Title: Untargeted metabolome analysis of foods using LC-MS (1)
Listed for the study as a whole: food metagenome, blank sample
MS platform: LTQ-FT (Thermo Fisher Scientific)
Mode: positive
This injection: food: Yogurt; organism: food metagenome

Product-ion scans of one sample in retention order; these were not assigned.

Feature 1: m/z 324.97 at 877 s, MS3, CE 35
++++ (>50%): 163.0349

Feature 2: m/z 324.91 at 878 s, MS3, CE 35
++++ (>50%): 162.9696
+++ (20-50%): 144.9617,253.0056

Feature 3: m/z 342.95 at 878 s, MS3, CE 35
++++ (>50%): 324.7053

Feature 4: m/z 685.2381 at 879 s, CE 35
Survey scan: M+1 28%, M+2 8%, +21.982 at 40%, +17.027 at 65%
++++ (>50%): 325.0604,343.0090,667.1437
+++ (20-50%): 504.7039,587.3305,648.9374
++ (5-20%): 486.7074,523.1519,594.7194
+ (<5%): 360.9462,376.2701

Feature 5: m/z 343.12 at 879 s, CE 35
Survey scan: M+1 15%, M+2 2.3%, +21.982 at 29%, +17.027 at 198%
++++ (>50%): 324.9474
++ (5-20%): 162.8599,327.0899
+ (<5%): 288.7777,306.2878

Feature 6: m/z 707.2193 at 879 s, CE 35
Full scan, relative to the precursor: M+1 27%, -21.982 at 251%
++++ (>50%): 365.2628
+ (<5%): 534.8375

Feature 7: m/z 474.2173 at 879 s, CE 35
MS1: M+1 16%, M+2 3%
++++ (>50%): 324.8929
+++ (20-50%): 162.8954,342.9990
+ (<5%): 180.9562,229.1921,271.2515,289.0746,380.7493

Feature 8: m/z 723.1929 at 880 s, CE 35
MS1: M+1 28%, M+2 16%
++++ (>50%): 532.7864,626.9223,694.6936
+++ (20-50%): 365.1241,381.3414,383.2084,486.4139,504.0642,529.1514,553.1297,604.7627,627.5586

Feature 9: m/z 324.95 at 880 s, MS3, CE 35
++++ (>50%): 162.8492,306.8820

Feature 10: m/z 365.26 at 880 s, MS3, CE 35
++++ (>50%): 305.0502,347.2797
+++ (20-50%): 203.0771
++ (5-20%): 245.1934
+ (<5%): 184.8603,275.4007,287.2696

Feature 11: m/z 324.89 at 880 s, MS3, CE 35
++++ (>50%): 162.6076

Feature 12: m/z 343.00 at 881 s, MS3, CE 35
++++ (>50%): 304.1301,325.1162

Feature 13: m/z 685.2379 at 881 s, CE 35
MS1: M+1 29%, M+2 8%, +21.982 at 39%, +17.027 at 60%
++++ (>50%): 343.0359,666.9621
+++ (20-50%): 504.8823
++ (5-20%): 324.9973,429.1462,486.8856,539.5241,649.1188,676.0120
+ (<5%): 289.0687,341.8018,612.7930

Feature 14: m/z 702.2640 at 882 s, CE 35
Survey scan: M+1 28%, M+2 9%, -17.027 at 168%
++++ (>50%): 684.9112
+++ (20-50%): 342.4198,360.2163,486.2335

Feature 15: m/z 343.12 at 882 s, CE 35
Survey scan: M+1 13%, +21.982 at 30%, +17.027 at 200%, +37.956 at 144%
++++ (>50%): 324.8184
++ (5-20%): 162.8333
+ (<5%): 306.9355

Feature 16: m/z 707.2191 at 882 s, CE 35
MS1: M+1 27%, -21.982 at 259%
++++ (>50%): 365.2435

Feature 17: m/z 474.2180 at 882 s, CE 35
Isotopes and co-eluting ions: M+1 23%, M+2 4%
++++ (>50%): 325.0293,342.8992
+++ (20-50%): 162.8020
++ (5-20%): 145.0278,180.7963,306.1706
+ (<5%): 270.9801,288.9615,456.2593

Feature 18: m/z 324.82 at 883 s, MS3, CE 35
++++ (>50%): 157.2596,306.8882
+++ (20-50%): 163.1050

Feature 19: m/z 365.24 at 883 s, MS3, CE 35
++++ (>50%): 305.1438
+++ (20-50%): 347.2123
++ (5-20%): 126.6333,203.1521,233.2178
+ (<5%): 184.8645,245.0265,317.2206

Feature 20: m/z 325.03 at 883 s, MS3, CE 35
++++ (>50%): 144.7275,163.0027
+++ (20-50%): 274.2025,307.1565
++ (5-20%): 126.8383

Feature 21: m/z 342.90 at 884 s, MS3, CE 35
++++ (>50%): 271.0190,306.8582

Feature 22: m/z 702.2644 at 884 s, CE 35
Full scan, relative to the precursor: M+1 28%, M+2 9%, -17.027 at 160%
++++ (>50%): 306.8479,460.1296,604.2910,684.2560,685.0158
+++ (20-50%): 381.2250,499.0610
++ (5-20%): 666.0372

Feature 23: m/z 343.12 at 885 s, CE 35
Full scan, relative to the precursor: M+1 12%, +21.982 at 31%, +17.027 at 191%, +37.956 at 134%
++++ (>50%): 325.0465
+++ (20-50%): 324.3122
++ (5-20%): 162.9017,180.7940
+ (<5%): 327.0577

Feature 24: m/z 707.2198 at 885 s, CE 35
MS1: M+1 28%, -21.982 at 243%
++++ (>50%): 365.1954
+ (<5%): 535.3184

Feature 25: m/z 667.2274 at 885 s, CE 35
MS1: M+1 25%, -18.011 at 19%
++++ (>50%): 324.2762,325.0963,486.9769,649.0275
+++ (20-50%): 289.1841
++ (5-20%): 451.2432

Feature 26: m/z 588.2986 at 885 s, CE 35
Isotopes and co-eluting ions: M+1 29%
++++ (>50%): 402.1390
+++ (20-50%): 384.0925
++ (5-20%): 285.1295,366.3022,544.2420
+ (<5%): 358.2757,374.2902

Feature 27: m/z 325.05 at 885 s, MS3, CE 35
++++ (>50%): 163.0253
+++ (20-50%): 127.0694,162.3860,213.2972
++ (5-20%): 271.0068

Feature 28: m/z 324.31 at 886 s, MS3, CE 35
++++ (>50%): 104.5262

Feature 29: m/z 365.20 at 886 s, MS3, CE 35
++++ (>50%): 305.0673,347.1859
+++ (20-50%): 203.0334
++ (5-20%): 245.0781
+ (<5%): 137.0214,185.0444,275.2990

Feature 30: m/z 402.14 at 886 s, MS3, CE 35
++++ (>50%): 384.0543
++ (5-20%): 303.2941,356.2955,385.0207
+ (<5%): 285.4463,286.5911,340.1490,341.0059,357.4816
